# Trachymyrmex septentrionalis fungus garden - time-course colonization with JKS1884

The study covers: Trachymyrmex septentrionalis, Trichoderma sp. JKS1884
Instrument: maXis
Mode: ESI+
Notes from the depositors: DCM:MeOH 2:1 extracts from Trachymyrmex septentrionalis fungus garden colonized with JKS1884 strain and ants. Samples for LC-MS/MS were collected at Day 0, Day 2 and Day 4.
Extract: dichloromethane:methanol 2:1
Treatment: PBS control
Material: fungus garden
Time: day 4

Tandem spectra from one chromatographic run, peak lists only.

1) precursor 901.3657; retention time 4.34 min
# M/Z  abundance
901.368  1.000
277.183  0.048
622.041  0.048
199.031  0.045
212.098  0.045
898.413  0.044
275.210  0.043
897.334  0.043
471.157  0.041
405.175  0.040
735.488  0.040
666.038  0.038
238.117  0.037
373.197  0.037
627.294  0.036
628.877  0.036
233.152  0.035
203.061  0.035

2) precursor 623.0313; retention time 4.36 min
# M/Z  abundance
540.006  1.000
623.033  0.915
477.989  0.415
558.016  0.353
475.992  0.257
393.970  0.236
455.987  0.222
413.977  0.159
415.972  0.148
541.008  0.130
331.954  0.111
351.961  0.092
289.943  0.072
457.984  0.064
353.954  0.059
291.939  0.046
373.963  0.044
478.987  0.044

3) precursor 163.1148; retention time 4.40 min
# M/Z  abundance
107.054  1.000
120.059  0.137
115.060  0.125
97.996  0.046
108.048  0.041
136.085  0.041
107.097  0.038
109.064  0.035

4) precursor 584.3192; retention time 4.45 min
# M/Z  abundance
184.075  1.000
104.113  0.116
424.206  0.108
558.016  0.102
496.230  0.039
312.119  0.039
256.096  0.037
185.071  0.036
258.100  0.035
119.088  0.035
277.099  0.033
125.011  0.030
516.298  0.029
124.989  0.027
498.306  0.026
540.241  0.026
354.962  0.025
450.223  0.025

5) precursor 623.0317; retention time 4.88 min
# M/Z  abundance
540.005  1.000
623.031  0.881
477.988  0.371
558.016  0.324
475.993  0.244
393.970  0.230
455.987  0.193
413.977  0.146
415.972  0.140
331.953  0.114
541.008  0.109
351.960  0.083
289.944  0.073
457.982  0.069
353.955  0.056
478.986  0.048
395.968  0.046
290.928  0.043

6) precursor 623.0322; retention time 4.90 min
# M/Z  abundance
540.006  1.000
623.032  0.956
477.990  0.396
558.016  0.342
475.994  0.262
393.970  0.237
455.987  0.207
415.973  0.151
413.976  0.145
541.009  0.120
331.953  0.119
351.960  0.078
289.945  0.059
457.982  0.056
353.956  0.051
290.929  0.047
478.989  0.047
291.940  0.046

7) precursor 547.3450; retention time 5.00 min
# M/Z  abundance
547.346  1.000
529.333  0.579
363.162  0.555
530.335  0.128
305.156  0.045
364.167  0.043
489.342  0.043
184.079  0.041
531.349  0.037
471.329  0.032
494.009  0.022
177.056  0.020
365.173  0.020
333.165  0.018
306.167  0.017
202.106  0.017
413.272  0.014
301.121  0.014

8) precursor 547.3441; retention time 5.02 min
# M/Z  abundance
547.346  1.000
363.162  0.661
529.339  0.599
530.338  0.219
364.168  0.106
531.341  0.087
471.331  0.085
185.135  0.083
248.080  0.065
305.152  0.063
494.007  0.057
211.141  0.055
361.173  0.052
211.114  0.050
343.195  0.048
472.328  0.047
225.075  0.047
490.357  0.046

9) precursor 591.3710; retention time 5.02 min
# M/Z  abundance
591.371  1.000
573.362  0.386
407.188  0.207
574.367  0.122
533.369  0.043
515.357  0.035
575.367  0.030
534.362  0.030
349.186  0.024
409.196  0.019
231.101  0.017
149.097  0.016
126.058  0.016
214.136  0.016
193.119  0.015
408.197  0.014
185.062  0.013
322.865  0.013

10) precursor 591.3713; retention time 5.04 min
# M/Z  abundance
591.372  1.000
573.360  0.436
407.188  0.306
574.365  0.171
533.361  0.108
575.374  0.070
313.068  0.063
515.353  0.061
408.194  0.059
219.095  0.054
409.197  0.047
243.096  0.034
369.207  0.030
332.234  0.029
221.119  0.029
147.074  0.028
203.094  0.027
230.122  0.027

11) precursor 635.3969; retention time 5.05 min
# M/Z  abundance
635.398  1.000
617.388  0.248
451.216  0.135
618.386  0.062
233.110  0.039
334.177  0.038
577.393  0.038
244.020  0.037
278.082  0.033
99.054  0.029
121.108  0.028
129.069  0.028
184.074  0.027
271.089  0.027
469.116  0.026
619.402  0.026
304.179  0.026
197.081  0.025

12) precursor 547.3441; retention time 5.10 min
# M/Z  abundance
547.345  1.000
363.162  0.505
529.333  0.140
364.165  0.139
305.160  0.123
489.342  0.086
363.117  0.037
259.091  0.035
309.133  0.035
345.153  0.035
135.131  0.035
187.094  0.034
285.106  0.034
493.982  0.033
365.167  0.032
244.139  0.031
151.078  0.030
271.102  0.030

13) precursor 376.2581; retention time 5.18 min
# M/Z  abundance
376.258  1.000
302.186  0.337
292.201  0.275
209.130  0.193
293.187  0.172
275.176  0.097
218.130  0.088
303.189  0.060
208.146  0.034
358.248  0.031
219.115  0.030
210.130  0.026
294.189  0.023
125.075  0.020
126.059  0.019
274.192  0.015
276.177  0.014
343.223  0.010

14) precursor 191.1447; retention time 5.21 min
# M/Z  abundance
107.055  1.000
121.069  0.471
149.099  0.168
136.087  0.084
108.059  0.075
122.075  0.060
133.070  0.058
103.059  0.052
147.078  0.047
161.093  0.040
135.082  0.034
135.061  0.031
144.098  0.031
145.073  0.031
105.043  0.031
111.049  0.030
142.079  0.028
108.043  0.027

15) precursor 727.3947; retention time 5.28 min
# M/Z  abundance
247.086  1.000
229.076  0.531
273.101  0.366
259.086  0.345
217.076  0.244
255.092  0.235
231.093  0.182
211.065  0.179
283.085  0.167
233.070  0.151
271.088  0.137
241.076  0.131
383.181  0.118
203.061  0.116
257.071  0.115
365.161  0.105
253.076  0.100
245.069  0.098

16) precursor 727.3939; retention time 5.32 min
# M/Z  abundance
247.087  1.000
231.089  0.221
273.105  0.209
229.079  0.193
271.092  0.190
259.083  0.172
189.042  0.148
227.059  0.145
255.097  0.144
367.168  0.118
336.223  0.117
149.095  0.113
383.155  0.111
403.296  0.109
147.000  0.108
224.102  0.103
275.091  0.103
211.064  0.102

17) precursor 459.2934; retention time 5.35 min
# M/Z  abundance
275.110  1.000
459.294  0.699
441.282  0.274
276.115  0.149
442.276  0.148
283.080  0.122
247.087  0.102
385.219  0.100
171.121  0.098
105.074  0.096
202.168  0.084
133.105  0.075
259.090  0.070
284.092  0.069
317.201  0.069
101.065  0.067
283.169  0.066
251.183  0.064

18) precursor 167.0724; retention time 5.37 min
# M/Z  abundance
121.032  1.000
95.056  0.673
151.079  0.176
123.049  0.172
149.064  0.151
150.063  0.069
122.036  0.047
140.047  0.039
96.057  0.036
124.092  0.035
103.004  0.032
126.018  0.029

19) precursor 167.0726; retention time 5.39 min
# M/Z  abundance
123.048  1.000
121.034  0.494
151.076  0.440
95.054  0.293
122.041  0.152
139.041  0.117
149.063  0.117
124.083  0.111
152.081  0.092
110.044  0.089
124.063  0.085
105.052  0.081
107.929  0.080
161.033  0.078
121.014  0.076
95.088  0.075
125.053  0.067
102.975  0.059

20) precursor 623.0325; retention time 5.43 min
# M/Z  abundance
540.006  1.000
623.033  0.894
477.989  0.391
558.017  0.321
475.994  0.237
393.970  0.226
455.988  0.219
415.972  0.148
413.977  0.139
331.954  0.124
541.009  0.110
351.960  0.101
289.945  0.079
353.955  0.056
478.988  0.051
457.983  0.050
287.948  0.048
269.937  0.048

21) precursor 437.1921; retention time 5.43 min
# M/Z  abundance
437.191  1.000
268.193  0.289
303.119  0.074
222.190  0.073
247.086  0.069
351.174  0.068
229.084  0.066
212.129  0.061
204.182  0.060
369.192  0.053
323.113  0.045
145.027  0.042
231.097  0.042
280.041  0.042
329.003  0.041
225.064  0.039
278.103  0.039
213.131  0.037

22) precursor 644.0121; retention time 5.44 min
# M/Z  abundance
331.187  1.000
332.191  0.304
335.219  0.124
333.194  0.033

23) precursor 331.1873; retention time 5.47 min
# M/Z  abundance
331.186  1.000
133.108  0.131
185.138  0.103
119.092  0.101
159.118  0.094
147.121  0.088
111.087  0.087
105.078  0.077
107.091  0.076
209.126  0.074
121.107  0.072
145.052  0.071
287.200  0.069
149.098  0.069
155.019  0.067
241.188  0.066
151.115  0.065
144.095  0.059

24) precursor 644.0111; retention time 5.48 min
# M/Z  abundance
335.215  1.000
331.187  0.945
332.195  0.289
644.007  0.170
602.019  0.151
333.195  0.130
286.993  0.126
336.226  0.116
313.175  0.112
368.172  0.093
275.124  0.082
297.177  0.080
299.207  0.072
409.166  0.072
296.192  0.070
147.087  0.069
173.130  0.066
181.086  0.066

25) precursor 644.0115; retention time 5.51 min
# M/Z  abundance
335.218  1.000
644.011  0.283
336.222  0.276
331.185  0.184
318.296  0.174
332.188  0.135
602.024  0.122
333.204  0.089
282.272  0.080
375.206  0.077
334.212  0.064
164.125  0.060
175.147  0.059
262.995  0.058
342.053  0.056
189.098  0.054
285.129  0.054
130.064  0.053

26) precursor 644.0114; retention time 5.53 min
# M/Z  abundance
335.221  1.000
318.301  0.910
331.189  0.387
300.290  0.359
282.280  0.207
333.201  0.168
319.308  0.155
336.211  0.154
313.181  0.091
283.288  0.086
95.058  0.077
337.230  0.077
249.156  0.072
334.206  0.068
319.184  0.059
332.188  0.059
269.065  0.058
385.216  0.054

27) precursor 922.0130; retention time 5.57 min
# M/Z  abundance
922.013  1.000
240.099  0.104
257.127  0.090
120.084  0.085
136.079  0.065
242.153  0.062
212.103  0.049
239.116  0.049
280.165  0.048
282.184  0.047
101.076  0.047
498.259  0.045
243.112  0.043
214.153  0.043
701.351  0.040
495.289  0.039
789.999  0.037
370.208  0.036

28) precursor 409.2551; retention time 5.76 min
# M/Z  abundance
321.168  1.000
322.171  0.174
280.163  0.104
409.253  0.093
169.050  0.064
195.116  0.058
379.222  0.054
184.074  0.041
170.050  0.036
293.173  0.035
201.137  0.034
269.123  0.033
195.001  0.033
209.076  0.033
121.104  0.031
144.964  0.030
209.118  0.030
255.103  0.030

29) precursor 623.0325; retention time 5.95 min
# M/Z  abundance
540.006  1.000
623.032  0.887
477.989  0.374
558.016  0.283
393.969  0.227
475.995  0.206
455.987  0.202
415.971  0.160
413.977  0.143
541.010  0.127
331.953  0.115
351.960  0.082
289.944  0.073
457.983  0.055
353.954  0.051
269.936  0.047
287.948  0.043
395.965  0.042

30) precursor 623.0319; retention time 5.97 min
# M/Z  abundance
540.005  1.000
623.032  0.860
477.989  0.383
558.017  0.338
393.970  0.251
475.993  0.226
455.985  0.197
413.975  0.182
415.972  0.153
331.954  0.123
541.007  0.115
351.959  0.084
457.983  0.067
289.944  0.062
329.957  0.050
269.937  0.047
395.967  0.047
353.957  0.046

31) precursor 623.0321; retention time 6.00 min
# M/Z  abundance
623.032  1.000
540.005  0.995
477.988  0.381
558.016  0.344
475.992  0.219
393.968  0.215
455.986  0.169
415.971  0.132
413.977  0.122
331.954  0.115
541.009  0.113
351.960  0.079
457.983  0.068
289.942  0.054
353.954  0.047
478.986  0.043
287.948  0.042
329.958  0.041

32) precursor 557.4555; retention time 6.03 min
# M/Z  abundance
557.454  1.000
175.152  0.241
161.136  0.228
188.150  0.183
373.305  0.159
131.088  0.154
133.103  0.143
423.320  0.141
189.165  0.122
203.182  0.121
331.257  0.120
291.236  0.118
401.337  0.117
289.220  0.114
229.195  0.114
221.154  0.113
459.339  0.112
213.163  0.111

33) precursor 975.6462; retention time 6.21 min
# M/Z  abundance
351.183  1.000
247.085  0.660
369.193  0.625
259.086  0.444
333.172  0.214
352.185  0.209
287.116  0.169
241.076  0.136
229.076  0.135
370.198  0.125
269.107  0.105
395.173  0.062
248.090  0.060
260.089  0.055
387.203  0.053
273.097  0.047
211.063  0.042
285.097  0.040

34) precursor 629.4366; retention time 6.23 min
# M/Z  abundance
317.207  1.000
318.210  0.206
207.102  0.118
247.131  0.097
335.221  0.062
369.193  0.040
351.175  0.039
208.105  0.039
319.218  0.034
315.152  0.033
335.188  0.026
163.151  0.023

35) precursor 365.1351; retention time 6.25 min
# M/Z  abundance
365.135  1.000
243.103  0.121
150.990  0.071
349.167  0.066
149.135  0.065
192.111  0.062
318.227  0.062
107.051  0.061
176.023  0.061
233.004  0.057
145.052  0.055
163.075  0.054
105.039  0.052
223.157  0.051
212.060  0.051
198.992  0.050
216.115  0.049
177.088  0.048

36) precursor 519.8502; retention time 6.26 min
# M/Z  abundance
269.187  1.000
212.165  0.874
368.255  0.404
299.172  0.402
356.194  0.295
184.171  0.279
340.257  0.202
328.193  0.188
200.106  0.185
453.301  0.184
118.126  0.174
271.175  0.164
370.208  0.146
282.180  0.145
231.208  0.131
369.259  0.131
384.226  0.130
270.190  0.125

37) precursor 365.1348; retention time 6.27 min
# M/Z  abundance
365.137  1.000
243.102  0.101
163.074  0.043
184.076  0.043
97.109  0.042
209.138  0.042
193.088  0.041
136.084  0.037
150.030  0.037
207.101  0.033
109.098  0.032
296.124  0.032
293.328  0.031
156.996  0.031
132.980  0.030
247.112  0.030
165.134  0.027
323.163  0.027

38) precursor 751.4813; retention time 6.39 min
# M/Z  abundance
751.482  1.000
693.475  0.037
103.046  0.010
583.283  0.009
184.072  0.005
437.188  0.005
694.478  0.005

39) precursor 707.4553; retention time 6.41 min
# M/Z  abundance
707.456  1.000
184.075  0.027
539.266  0.025
649.453  0.025
650.449  0.007
133.092  0.006

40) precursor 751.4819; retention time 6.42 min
# M/Z  abundance
751.484  1.000
693.488  0.018
583.289  0.013
103.043  0.010
694.486  0.006
438.183  0.006

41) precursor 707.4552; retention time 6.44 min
# M/Z  abundance
707.454  1.000
184.076  0.080
359.216  0.045
649.452  0.031
539.268  0.020
188.080  0.017
217.084  0.016
223.134  0.012
145.023  0.010
337.243  0.010
333.207  0.008
259.144  0.008
395.267  0.008
231.098  0.007
391.270  0.007
342.227  0.007
540.262  0.007
650.467  0.007

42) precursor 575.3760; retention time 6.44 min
# M/Z  abundance
575.375  1.000
407.187  0.166
517.369  0.075
408.193  0.027
349.185  0.024
518.372  0.023
403.353  0.009
409.191  0.009
350.188  0.007

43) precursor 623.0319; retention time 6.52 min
# M/Z  abundance
540.006  1.000
623.032  0.882
477.989  0.413
558.016  0.327
393.969  0.230
475.995  0.226
455.986  0.198
415.973  0.145
413.978  0.143
331.953  0.126
541.008  0.121
351.959  0.096
289.943  0.069
457.982  0.057
373.964  0.053
353.956  0.048
478.986  0.048
290.926  0.042

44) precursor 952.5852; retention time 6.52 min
# M/Z  abundance
768.498  1.000
769.501  0.443
738.416  0.316
440.248  0.283
653.361  0.208
355.196  0.177
739.419  0.143
770.499  0.139
341.206  0.125
851.501  0.113
654.365  0.083
282.181  0.078
441.253  0.075
523.325  0.064
651.379  0.063
374.240  0.056
395.263  0.055
852.503  0.052

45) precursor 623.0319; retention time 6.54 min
# M/Z  abundance
540.006  1.000
623.032  0.965
477.989  0.395
558.017  0.363
393.970  0.247
475.994  0.210
455.986  0.178
413.977  0.148
415.971  0.147
541.010  0.116
331.952  0.107
351.958  0.090
289.943  0.072
457.982  0.063
559.020  0.050
269.936  0.050
395.965  0.050
353.954  0.046

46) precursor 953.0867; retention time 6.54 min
# M/Z  abundance
768.498  1.000
769.498  0.492
440.250  0.404
738.417  0.337
653.362  0.180
355.198  0.177
851.504  0.148
770.505  0.122
739.429  0.120
523.329  0.114
441.245  0.105
270.145  0.090
282.183  0.082
374.240  0.081
654.364  0.075
341.203  0.071
395.260  0.067
356.194  0.058

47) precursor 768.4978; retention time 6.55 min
# M/Z  abundance
282.182  1.000
184.076  0.677
197.130  0.381
319.223  0.329
283.183  0.256
169.136  0.193
356.229  0.171
768.507  0.160
367.272  0.134
395.262  0.130
320.218  0.126
339.198  0.107
357.213  0.106
257.125  0.098
396.265  0.098
185.137  0.095
374.234  0.095
651.398  0.088

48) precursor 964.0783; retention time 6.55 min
# M/Z  abundance
790.479  1.000
738.405  0.487
355.196  0.447
768.497  0.388
791.485  0.385
440.249  0.326
653.352  0.238
852.507  0.231
792.480  0.219
653.404  0.168
739.420  0.165
270.145  0.162
441.244  0.153
371.201  0.145
769.495  0.134
461.220  0.130
309.162  0.123
654.361  0.115

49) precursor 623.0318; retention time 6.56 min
# M/Z  abundance
540.005  1.000
623.031  0.862
477.988  0.382
558.016  0.315
475.993  0.237
393.971  0.222
455.987  0.200
413.977  0.151
415.973  0.139
541.008  0.118
331.954  0.114
351.959  0.096
457.982  0.076
289.944  0.071
269.936  0.047
333.950  0.045
287.949  0.042
353.955  0.042

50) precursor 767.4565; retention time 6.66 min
# M/Z  abundance
184.074  1.000
467.310  0.606
282.180  0.389
333.199  0.358
335.146  0.273
607.348  0.268
573.338  0.254
263.129  0.239
519.245  0.237
767.453  0.234
423.231  0.216
207.101  0.166
407.230  0.162
468.317  0.161
223.131  0.160
197.129  0.148
574.336  0.144
164.010  0.142

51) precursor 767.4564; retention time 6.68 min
# M/Z  abundance
184.075  1.000
282.181  0.759
607.346  0.682
447.235  0.643
573.339  0.638
767.457  0.616
461.244  0.522
333.201  0.364
197.130  0.356
263.128  0.344
164.009  0.333
207.097  0.322
435.234  0.277
335.145  0.269
389.226  0.258
608.335  0.255
377.192  0.246
519.254  0.231

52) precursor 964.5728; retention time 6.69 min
# M/Z  abundance
791.464  1.000
792.469  0.468
440.248  0.322
738.413  0.316
769.486  0.246
653.361  0.243
355.198  0.193
770.484  0.143
851.500  0.127
739.421  0.126
793.468  0.106
654.366  0.077
441.249  0.073
282.180  0.061
852.504  0.051
568.314  0.050
356.198  0.049
375.224  0.046

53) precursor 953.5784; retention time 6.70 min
# M/Z  abundance
769.483  1.000
770.485  0.448
440.250  0.382
738.414  0.380
653.361  0.272
355.196  0.245
739.420  0.175
282.181  0.119
771.487  0.118
851.500  0.116
395.264  0.110
654.369  0.091
441.249  0.084
523.322  0.082
652.366  0.072
852.505  0.067
375.223  0.067
568.309  0.063

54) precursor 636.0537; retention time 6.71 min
# M/Z  abundance
270.145  1.000
355.197  0.964
282.180  0.819
199.109  0.577
299.169  0.401
440.251  0.314
197.130  0.281
395.262  0.204
356.206  0.202
384.230  0.198
283.185  0.165
242.149  0.146
271.149  0.144
441.248  0.135
327.202  0.131
128.076  0.127
169.133  0.127
284.194  0.126

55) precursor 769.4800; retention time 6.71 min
# M/Z  abundance
184.075  1.000
282.179  0.655
769.481  0.275
447.234  0.271
197.130  0.236
461.245  0.183
573.344  0.175
607.341  0.157
169.137  0.154
395.271  0.138
207.098  0.126
462.253  0.110
335.145  0.101
164.015  0.099
120.967  0.093
263.124  0.090
171.154  0.088
283.181  0.088

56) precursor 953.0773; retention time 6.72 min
# M/Z  abundance
769.484  1.000
770.486  0.558
440.248  0.510
738.417  0.401
355.196  0.382
653.366  0.335
282.181  0.201
395.261  0.164
441.252  0.134
771.493  0.122
739.413  0.115
652.368  0.109
375.222  0.091
523.323  0.088
568.306  0.086
851.501  0.085
270.143  0.081
399.258  0.077

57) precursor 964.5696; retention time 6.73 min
# M/Z  abundance
791.463  1.000
355.197  0.360
792.459  0.325
440.245  0.319
738.433  0.313
653.366  0.245
769.490  0.183
770.492  0.164
739.415  0.123
852.500  0.121
654.360  0.114
282.182  0.107
793.482  0.087
441.264  0.085
357.216  0.077
207.098  0.072
358.203  0.071
395.262  0.068

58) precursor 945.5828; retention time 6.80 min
# M/Z  abundance
769.485  1.000
770.489  0.500
355.199  0.397
738.421  0.344
653.366  0.303
440.250  0.220
282.186  0.216
739.423  0.185
395.268  0.155
441.255  0.147
922.530  0.133
771.491  0.125
652.385  0.103
923.542  0.101
283.016  0.087
524.320  0.087
681.424  0.086
270.142  0.084

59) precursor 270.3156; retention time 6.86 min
# M/Z  abundance
270.313  1.000
247.080  0.274
109.108  0.113
199.151  0.077
231.130  0.077
228.124  0.074
173.140  0.071
181.101  0.065
107.052  0.063
113.093  0.062
157.101  0.062
135.088  0.053
187.061  0.053
247.031  0.052

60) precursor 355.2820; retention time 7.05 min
# M/Z  abundance
355.281  1.000
336.365  0.041
338.372  0.026
143.168  0.025
109.105  0.023
296.336  0.021
131.091  0.020
184.087  0.018
135.080  0.017
265.184  0.017
118.076  0.016
97.055  0.015
337.359  0.015
96.092  0.015
336.339  0.015
233.074  0.015
125.004  0.014
184.063  0.014

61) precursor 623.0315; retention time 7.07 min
# M/Z  abundance
540.006  1.000
623.034  0.950
477.989  0.435
558.017  0.328
393.971  0.254
475.994  0.233
455.987  0.221
413.976  0.164
331.953  0.146
541.010  0.131
415.973  0.127
289.945  0.081
351.962  0.079
457.983  0.066
373.962  0.056
287.949  0.052
478.991  0.052
290.930  0.051

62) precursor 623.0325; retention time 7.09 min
# M/Z  abundance
540.006  1.000
623.032  0.984
477.989  0.376
558.016  0.327
393.970  0.233
475.993  0.212
455.986  0.211
541.009  0.133
415.972  0.128
413.975  0.128
331.954  0.093
289.945  0.074
351.961  0.073
457.981  0.064
353.955  0.057
478.987  0.053
373.963  0.048
329.961  0.042

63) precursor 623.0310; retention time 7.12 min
# M/Z  abundance
623.028  1.000
540.002  0.898
477.985  0.349
558.012  0.268
393.965  0.213
475.988  0.208
455.981  0.175
413.971  0.143
541.007  0.125
415.967  0.099
331.948  0.082
351.954  0.077
289.940  0.059
457.979  0.056
395.961  0.046
353.953  0.045
478.982  0.039
269.933  0.038

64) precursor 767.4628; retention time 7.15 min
# M/Z  abundance
184.074  1.000
435.233  0.155
603.543  0.153
164.010  0.143
625.518  0.134
207.100  0.126
120.974  0.102
405.228  0.095
436.242  0.085
449.256  0.083
107.084  0.082
111.122  0.072
137.140  0.071
239.126  0.067
473.255  0.067
491.257  0.067
604.560  0.065
323.146  0.064

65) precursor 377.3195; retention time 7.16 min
# M/Z  abundance
157.106  1.000
159.121  0.446
142.080  0.102
149.134  0.090
171.124  0.072
197.137  0.066
158.112  0.063
160.124  0.060
171.109  0.059
211.152  0.055
183.114  0.050
251.182  0.049
237.172  0.049
252.187  0.044
172.124  0.037
147.126  0.031
185.146  0.030
169.108  0.029

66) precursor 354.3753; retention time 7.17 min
# M/Z  abundance
338.378  1.000
296.330  0.684
297.329  0.130
339.377  0.126
184.086  0.043
100.125  0.033
284.336  0.029
206.192  0.027
234.217  0.023
282.317  0.023
338.313  0.021

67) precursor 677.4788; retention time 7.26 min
# M/Z  abundance
677.482  1.000
184.075  0.261
465.297  0.044
195.105  0.039
177.125  0.031
205.049  0.026
163.111  0.024
247.202  0.023
505.348  0.023
208.143  0.021
218.158  0.020
340.241  0.020
351.251  0.019
194.117  0.019
545.356  0.019
131.100  0.018
221.129  0.018
197.139  0.018

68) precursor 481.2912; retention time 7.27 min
# M/Z  abundance
481.290  1.000
355.223  0.749
356.225  0.135
373.230  0.048
374.238  0.016

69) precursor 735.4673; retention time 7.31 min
# M/Z  abundance
647.373  1.000
184.074  0.892
613.369  0.604
648.383  0.598
333.201  0.528
487.267  0.486
463.264  0.469
223.137  0.461
391.244  0.360
389.227  0.312
211.057  0.310
247.134  0.286
303.153  0.264
559.297  0.263
335.215  0.255
475.260  0.242
351.176  0.240
139.040  0.231

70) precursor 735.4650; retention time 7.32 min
# M/Z  abundance
647.378  1.000
463.267  0.715
487.266  0.646
184.076  0.474
391.244  0.450
575.354  0.406
333.203  0.391
335.218  0.385
648.379  0.374
613.375  0.361
207.100  0.295
464.267  0.292
517.356  0.281
263.127  0.269
445.255  0.246
223.131  0.240
488.267  0.238
589.374  0.231

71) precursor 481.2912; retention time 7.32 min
# M/Z  abundance
481.291  1.000
355.224  0.597
356.228  0.130
373.233  0.022
133.089  0.021
325.218  0.019
374.235  0.016
357.223  0.014
325.193  0.014
138.134  0.013

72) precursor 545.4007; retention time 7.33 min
# M/Z  abundance
545.402  1.000
275.203  0.036
189.169  0.027
195.116  0.019
173.126  0.018
150.099  0.018
494.004  0.015
157.106  0.015
107.094  0.015
197.140  0.015
273.191  0.014
184.072  0.014
281.238  0.014
227.124  0.013
277.217  0.013
120.094  0.013
117.069  0.013
163.111  0.013

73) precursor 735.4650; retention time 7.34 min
# M/Z  abundance
487.266  1.000
647.378  0.802
463.265  0.520
575.356  0.484
501.282  0.399
263.126  0.306
613.369  0.287
335.220  0.269
488.269  0.263
333.203  0.260
423.236  0.258
184.077  0.250
557.342  0.245
335.146  0.217
407.239  0.212
485.286  0.210
648.382  0.205
391.247  0.201

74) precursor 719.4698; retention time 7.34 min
# M/Z  abundance
184.075  1.000
631.381  0.451
577.522  0.359
559.357  0.345
487.269  0.273
463.265  0.271
632.386  0.187
719.466  0.157
685.465  0.146
560.360  0.143
207.102  0.127
573.374  0.127
263.125  0.123
185.080  0.121
557.371  0.119
561.359  0.108
447.270  0.103
575.354  0.101
